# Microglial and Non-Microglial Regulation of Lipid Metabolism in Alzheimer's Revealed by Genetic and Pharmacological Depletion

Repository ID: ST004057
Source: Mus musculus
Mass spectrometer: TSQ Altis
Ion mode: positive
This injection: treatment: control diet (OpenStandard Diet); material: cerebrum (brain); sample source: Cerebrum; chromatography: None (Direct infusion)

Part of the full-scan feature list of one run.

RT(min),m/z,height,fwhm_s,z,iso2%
0.95,552.2,1.7e5,15,-,-
0.95,617.9,1.7e5,263,-,-
0.95,641.0,1.6e5,250,-,-
0.95,522.3,1.6e5,40,-,-
0.95,650.3,1.5e5,267,-,-
0.97,975.5,2.2e5,263,-,-
0.97,987.3,2.1e5,257,-,-
0.97,952.3,2.1e5,272,-,-
0.97,659.9,1.6e5,257,-,-
0.99,874.3,1.9e5,249,-,-
0.99,638.9,1.9e5,259,-,-
0.99,663.9,1.7e5,260,-,-
0.99,664.9,1.4e5,253,-,-
0.99,524.2,1.1e5,4,-,-
1.00,886.0,2.3e5,247,-,-
1.00,940.1,2.2e5,253,-,-
1.00,997.4,2.1e5,291,-,-
1.00,959.9,2.0e5,253,-,-
1.00,671.8,1.6e5,251,-,-
5.02,685.2,1.7e5,259,-,-
5.02,662.8,1.6e5,245,-,-
5.02,610.7,1.3e5,263,-,-
5.04,920.1,1.7e5,248,-,-
5.04,666.2,1.4e5,267,-,-
5.05,895.0,2.1e5,248,-,-
5.06,916.3,2.1e5,260,-,-
5.06,627.4,2.1e5,254,-,-
5.06,996.7,2.0e5,23,-,-
5.06,652.1,1.6e5,4,-,-
5.06,702.2,1.4e5,6,-,-
5.08,639.5,2.3e5,272,-,-
5.08,846.9,2.1e5,7,-,-
5.09,928.5,2.1e5,248,-,-
5.09,981.3,2.0e5,254,-,-
5.10,967.9,2.0e5,260,-,-
5.10,953.2,1.8e5,6,-,-
5.10,867.1,1.7e5,11,-,-
5.10,670.9,1.4e5,249,-,-
5.13,926.5,2.2e5,22,-,-
5.13,978.4,1.8e5,6,-,-
5.13,634.8,1.6e5,266,-,-
5.13,642.6,1.5e5,249,-,-
5.14,631.9,2.0e5,6,-,-
5.16,984.1,2.0e5,10,-,-
5.16,626.7,1.3e5,10,-,-
5.17,990.9,2.1e5,6,-,-
5.17,665.8,1.5e5,14,-,-
5.18,925.6,2.3e5,19,-,-
5.18,965.8,2.2e5,258,-,-
5.18,950.9,2.0e5,7,1,-
5.18,684.6,2.0e5,9,-,-
5.18,960.2,2.0e5,258,-,-
5.18,982.0,1.8e5,14,-,-
5.18,919.1,1.5e5,7,-,-
5.21,995.7,2.1e5,276,-,-
5.21,921.6,2.0e5,10,-,-
5.21,608.3,1.8e5,20,-,-
5.21,938.2,1.6e5,9,-,-
5.21,642.9,1.3e5,18,-,-
5.22,718.9,2.3e5,22,-,-
5.22,975.1,1.9e5,12,-,-
5.22,625.9,1.5e5,24,-,-
5.22,638.0,1.4e5,6,-,-
5.22,608.7,1.1e5,8,-,-
5.24,613.7,2.1e5,12,-,-
5.25,666.6,1.9e5,306,-,-
5.25,641.1,1.7e5,12,-,-
5.25,656.5,1.6e5,23,-,-
5.26,920.8,2.4e5,32,-,-
5.26,982.6,2.3e5,275,-,-
5.26,997.0,2.1e5,5,-,-
5.26,924.2,1.9e5,7,1,-
5.26,691.8,1.6e5,6,-,-
5.28,889.2,2.4e5,14,-,-
5.28,690.9,1.8e5,5,-,-
5.28,655.1,1.8e5,12,-,-
5.28,638.3,1.8e5,21,-,-
5.28,670.7,1.3e5,6,-,-
5.29,995.0,2.3e5,26,-,-
5.29,976.2,2.2e5,12,-,-
5.29,868.9,2.2e5,8,-,-
5.29,671.7,1.9e5,9,-,-
5.29,644.3,1.7e5,15,-,-
5.29,947.3,1.6e5,11,-,-
5.29,664.9,1.5e5,10,-,-
5.30,618.5,2.2e5,29,-,-
5.30,874.1,1.8e5,11,-,-
5.30,678.2,1.7e5,8,-,-
5.32,998.4,2.4e5,21,-,-
5.32,701.9,2.3e5,8,-,-
5.32,889.6,2.2e5,5,-,-
5.32,866.0,2.2e5,3,-,-
5.32,948.1,2.2e5,14,-,-
5.32,910.9,2.1e5,15,-,-
5.32,950.1,1.8e5,7,-,-
5.33,954.3,2.2e5,22,-,-
5.33,993.6,2.1e5,6,-,-
5.33,659.4,2.0e5,11,-,-
5.33,910.1,1.8e5,3,-,-
5.33,964.2,1.8e5,9,-,-
5.33,661.0,1.6e5,18,-,-
5.33,648.9,1.6e5,6,-,-
5.33,610.0,1.1e5,7,-,-
5.34,994.1,2.3e5,19,-,-
5.34,966.0,2.2e5,20,-,-
5.34,665.4,1.7e5,294,-,-
5.34,705.2,1.7e5,12,-,-
5.34,628.7,1.6e5,7,-,-
5.34,656.7,1.5e5,6,-,-
5.36,905.8,2.2e5,13,-,-
5.37,952.1,2.3e5,5,-,-
5.37,923.6,2.2e5,19,-,-
5.37,958.7,2.2e5,6,-,-
5.37,998.0,2.1e5,30,-,-
5.37,689.7,2.1e5,10,-,-
5.37,716.1,2.1e5,264,-,-
5.37,987.7,2.0e5,10,-,-
5.37,957.9,2.0e5,10,-,-
5.37,662.7,1.9e5,25,-,-
5.38,986.2,2.3e5,31,-,-
5.38,962.9,2.2e5,268,-,-
5.38,981.1,2.0e5,8,1,-
5.40,889.9,2.2e5,18,-,-
5.40,690.5,2.0e5,7,-,-
5.40,616.9,1.7e5,10,-,-
5.41,977.9,2.4e5,22,-,-
5.41,703.0,2.3e5,16,-,-
5.41,663.6,2.1e5,16,-,-
5.41,940.2,1.9e5,15,-,-
5.41,919.9,1.9e5,20,-,-
5.41,649.9,1.7e5,7,-,-
5.41,643.3,1.6e5,26,-,-
5.42,907.7,2.4e5,10,-,-
5.42,963.8,2.2e5,18,-,-
5.42,924.3,2.0e5,16,1,-
5.42,661.9,1.8e5,11,-,-
5.42,608.8,1.2e5,7,-,-
5.44,943.2,2.3e5,10,-,-
5.44,978.4,2.3e5,5,-,-
5.44,988.9,2.3e5,23,-,-
5.44,947.2,2.2e5,6,-,-
5.44,999.4,2.1e5,7,-,-
5.44,922.0,1.9e5,18,-,-
5.45,941.9,2.4e5,22,-,-
5.45,967.8,2.3e5,17,-,-
5.45,926.9,2.1e5,15,-,-
5.45,967.3,1.9e5,11,-,-
5.45,640.6,1.2e5,9,-,-
5.46,980.8,2.4e5,27,-,-
5.46,627.5,2.3e5,31,-,-
5.46,905.4,2.2e5,14,-,-
5.46,649.3,2.1e5,14,1,-
5.46,868.2,2.0e5,6,-,-
5.46,660.8,1.8e5,14,-,-
5.46,671.3,1.6e5,14,-,-
5.48,979.4,2.3e5,7,-,-
5.48,641.8,2.2e5,8,-,-
5.48,628.7,1.9e5,21,-,-
5.48,615.7,1.8e5,23,-,-
5.48,644.6,1.5e5,22,-,-
5.49,661.6,2.1e5,30,-,-
5.49,663.2,2.0e5,12,-,-
5.49,859.0,1.8e5,5,-,-
5.49,614.8,1.4e5,7,-,-
5.49,606.1,1.4e5,7,-,-
5.49,608.5,1.4e5,9,-,-
5.50,686.6,2.3e5,280,-,-
5.50,685.4,1.9e5,44,-,-
5.50,611.6,1.6e5,13,-,-
5.50,657.1,1.4e5,18,-,-
5.52,715.1,1.8e5,18,-,-
5.52,609.2,1.8e5,17,-,-
5.52,619.8,1.4e5,7,-,-
5.53,603.2,2.3e5,16,-,-
5.53,665.2,1.8e5,8,-,-
5.54,945.2,2.3e5,14,-,-
5.54,641.4,1.8e5,41,-,-
5.54,887.2,1.7e5,8,-,-
5.54,937.1,1.7e5,6,-,-
5.54,658.1,1.6e5,23,-,-
5.54,614.4,1.6e5,5,-,-
5.56,937.9,2.2e5,305,-,-
5.56,664.5,2.2e5,43,-,-
5.56,637.8,1.7e5,11,-,-
5.56,649.7,1.6e5,9,-,-
5.56,607.7,1.3e5,6,-,-
5.57,981.9,2.3e5,14,-,-
5.57,656.0,1.3e5,7,-,-
5.58,993.7,2.1e5,12,-,-
5.58,966.5,2.0e5,13,-,-
5.58,873.9,1.9e5,15,-,-
5.58,671.7,1.8e5,18,-,-
5.60,893.5,2.3e5,25,-,-
5.60,659.6,2.2e5,30,-,-
5.60,985.3,2.1e5,6,-,-
5.60,919.1,1.9e5,12,-,-
5.60,864.0,1.8e5,10,-,-
5.60,626.0,1.3e5,11,-,-
5.61,985.8,2.1e5,28,-,-
5.61,953.4,2.0e5,13,-,-
5.61,646.8,1.9e5,10,-,-
5.61,617.9,1.8e5,39,-,-
5.61,643.7,1.6e5,57,-,-
5.61,627.9,1.5e5,10,-,-
5.62,883.0,2.2e5,8,-,-
5.64,699.2,2.2e5,5,-,-
5.64,892.2,2.2e5,10,-,-
5.64,922.2,2.2e5,7,-,-
5.64,604.5,2.1e5,11,-,-
5.64,630.6,2.1e5,38,-,-
5.64,961.9,1.9e5,5,-,-
5.64,634.8,1.6e5,9,-,-
5.65,609.5,1.7e5,6,-,-
5.66,923.1,2.3e5,6,-,-
5.66,877.0,2.1e5,6,-,-
5.66,672.4,1.9e5,25,-,-
5.66,641.7,1.3e5,18,-,-
5.68,984.1,1.9e5,18,-,-
5.68,611.8,1.4e5,25,-,-
5.69,974.5,2.3e5,25,-,-
5.69,671.2,1.6e5,6,-,-
5.69,620.7,1.5e5,6,-,-
5.70,654.8,2.3e5,6,-,-
5.70,977.2,2.3e5,20,-,-
5.70,989.7,2.2e5,42,-,-
5.70,932.3,2.2e5,10,-,-
5.72,928.4,2.3e5,33,-,-
5.72,907.4,2.3e5,18,-,-
5.72,600.9,2.1e5,5,-,-
5.72,639.0,2.0e5,29,-,-
5.72,937.8,1.9e5,10,-,-
5.72,657.5,1.6e5,7,-,-
5.72,640.1,1.4e5,10,-,-
5.72,650.1,1.2e5,9,-,-
5.73,994.1,2.1e5,15,1,-
5.73,991.6,2.0e5,17,-,-
5.73,612.8,1.9e5,6,-,-
5.73,618.7,1.8e5,12,-,-
5.73,616.6,1.7e5,15,-,-
5.73,664.0,1.4e5,6,-,-
5.74,926.5,2.3e5,51,-,-
5.74,913.3,2.2e5,7,-,-
5.74,671.9,1.9e5,12,-,-
5.74,666.5,1.8e5,8,-,-
5.74,703.1,1.8e5,18,-,-
5.74,627.1,1.7e5,19,-,-
5.74,658.0,1.3e5,6,-,-
5.76,972.2,2.3e5,6,-,-
5.76,634.5,2.1e5,31,-,-
5.76,648.1,2.0e5,10,-,-
5.76,936.1,2.0e5,6,-,-
5.76,613.9,1.4e5,25,-,-
5.76,636.1,1.4e5,4,-,-
5.77,640.9,1.7e5,15,-,-
5.77,638.7,1.7e5,9,-,-
5.77,642.1,1.4e5,8,-,-
5.77,605.9,1.3e5,5,-,-
5.78,889.6,2.3e5,5,-,-
5.78,684.7,2.0e5,6,-,-
5.78,647.6,2.0e5,15,-,-
5.80,909.6,2.0e5,4,-,-
5.81,686.5,2.4e5,22,-,-
5.81,991.2,2.1e5,19,-,-
5.81,980.9,1.7e5,7,-,-
5.81,922.3,1.6e5,10,-,-
5.81,612.3,1.4e5,45,-,-
5.82,931.3,2.1e5,4,-,-
5.82,716.1,2.0e5,6,-,-
5.82,665.7,1.6e5,18,-,-
5.84,917.9,2.1e5,14,-,-
5.84,980.2,1.7e5,7,-,-
5.84,617.6,1.5e5,14,-,-
5.84,610.7,1.4e5,14,-,-
5.85,927.9,2.3e5,33,-,-
5.85,947.7,2.2e5,12,-,-
5.85,940.1,2.2e5,10,-,-
5.85,702.4,2.2e5,18,-,-
5.85,942.5,2.1e5,29,-,-
5.85,993.4,2.1e5,46,-,-
5.85,984.1,2.1e5,19,-,-
5.85,665.1,1.6e5,31,-,-
5.86,881.7,2.2e5,10,-,-
5.86,982.3,2.1e5,28,-,-
5.86,991.6,1.8e5,6,-,-
5.86,620.5,1.5e5,26,-,-
5.88,677.8,2.0e5,4,-,-
5.88,650.6,1.9e5,49,-,-
5.88,658.6,1.9e5,31,-,-
5.88,660.3,1.7e5,4,-,-
5.88,949.2,1.7e5,5,-,-
5.89,903.9,2.3e5,13,-,-
5.89,988.7,2.2e5,20,-,-
5.89,985.5,2.2e5,23,-,-
5.89,641.3,2.0e5,19,-,-
5.89,615.8,1.9e5,11,-,-
5.91,714.2,2.0e5,6,-,-
5.91,637.8,1.6e5,37,-,-
5.91,625.0,1.3e5,4,-,-
5.91,665.9,1.1e5,6,-,-
5.92,924.1,2.2e5,6,-,-
5.92,902.9,2.1e5,7,-,-
5.93,874.9,2.1e5,15,-,-
5.93,642.3,2.1e5,10,-,-
5.93,605.1,1.9e5,6,-,-
5.93,607.8,1.3e5,18,-,-
5.95,997.8,2.3e5,22,-,-
5.95,706.2,2.3e5,6,-,-
5.95,627.5,1.8e5,14,-,-
5.96,996.5,2.2e5,19,-,-
5.96,909.3,2.1e5,22,-,-
5.96,636.5,1.7e5,41,-,-
5.97,892.9,2.3e5,15,-,-
5.97,978.6,2.2e5,22,-,-
5.97,995.9,2.2e5,12,-,-
5.97,960.1,2.1e5,15,-,-
5.97,611.3,1.6e5,36,-,-
5.99,933.5,2.1e5,10,-,-
5.99,865.0,1.6e5,7,-,-
6.00,911.7,2.3e5,8,-,-
6.00,950.1,2.3e5,42,-,-
6.00,923.8,2.3e5,9,-,-
6.00,937.1,2.2e5,10,-,-
6.00,966.3,1.9e5,17,-,-
6.00,635.1,1.8e5,20,-,-
6.00,672.0,1.8e5,8,-,-
6.01,873.2,2.2e5,38,-,-
6.01,936.3,2.2e5,10,-,-
6.01,640.9,1.4e5,6,-,-
6.03,961.5,2.2e5,38,-,-
6.03,714.3,2.2e5,3,-,-
6.03,660.0,1.8e5,6,-,-
6.04,661.4,2.1e5,31,-,-
6.04,951.8,1.9e5,14,-,-
6.04,627.1,1.4e5,9,-,-
6.05,619.2,2.1e5,22,-,-
6.05,608.2,1.4e5,32,-,-
6.07,664.2,1.9e5,14,-,-
6.07,955.3,1.8e5,14,-,-
6.07,640.5,1.6e5,10,-,-
6.07,614.1,1.2e5,11,-,-
6.08,973.7,1.9e5,31,-,-
6.09,912.2,2.3e5,3,1,-
6.09,956.9,2.3e5,38,-,-
6.09,997.5,2.1e5,30,-,-
6.09,966.0,2.0e5,6,-,-
6.09,869.2,2.0e5,6,-,-
6.09,983.2,1.8e5,10,-,-
6.11,948.6,2.3e5,30,-,-
6.11,659.3,2.3e5,15,-,-
6.11,902.1,2.1e5,6,-,-
6.11,629.2,2.0e5,8,-,-
6.11,882.0,1.9e5,18,-,-
6.12,685.5,2.3e5,38,-,-
6.12,989.5,2.1e5,11,-,-
6.12,668.3,1.9e5,26,-,-
6.12,666.3,1.8e5,11,-,-
6.12,609.3,1.7e5,39,-,-
6.12,636.1,1.4e5,20,-,-
6.12,980.2,1.2e5,6,-,-
6.13,962.8,2.2e5,5,-,-
6.13,950.5,2.1e5,10,-,-
6.13,638.3,1.7e5,32,-,-
6.15,967.3,2.2e5,17,-,-
6.15,617.6,1.7e5,8,-,-
6.15,644.9,1.5e5,8,-,-
6.15,602.1,1.4e5,7,-,-
6.16,702.3,1.6e5,6,-,-
6.17,894.3,2.2e5,11,-,-
6.17,928.7,2.1e5,10,-,-
6.17,640.5,1.6e5,20,-,-
6.19,926.1,2.4e5,26,-,-
6.19,902.9,2.2e5,8,-,-
6.20,908.7,2.3e5,21,-,-
6.21,657.1,1.6e5,28,-,-
6.23,995.4,2.2e5,48,-,-
6.23,609.6,1.6e5,8,-,-
6.24,927.0,2.4e5,18,-,-
6.24,931.9,2.2e5,7,-,-
6.24,661.9,1.9e5,3,-,-
6.24,956.5,1.8e5,8,-,-
6.25,960.0,2.3e5,18,-,-
6.25,966.5,2.2e5,13,-,-
6.25,929.0,2.1e5,14,-,-
6.27,952.6,2.3e5,14,-,-
6.27,985.0,2.3e5,46,-,-
6.27,659.7,2.2e5,26,-,-
6.27,977.3,1.9e5,13,-,-
6.27,666.7,1.8e5,10,-,-
6.27,617.0,1.7e5,27,-,-
6.28,686.6,2.3e5,10,-,-
6.28,918.1,2.2e5,13,-,-
6.28,956.0,2.2e5,13,-,-
6.28,940.0,2.1e5,15,-,-
6.28,656.4,2.0e5,70,-,-
6.28,641.5,1.9e5,15,-,-
6.28,665.4,1.8e5,26,-,-
6.28,627.0,1.7e5,5,-,-
6.29,991.6,2.3e5,13,1,-
6.29,875.1,2.3e5,23,1,-
6.29,954.6,2.1e5,6,-,-
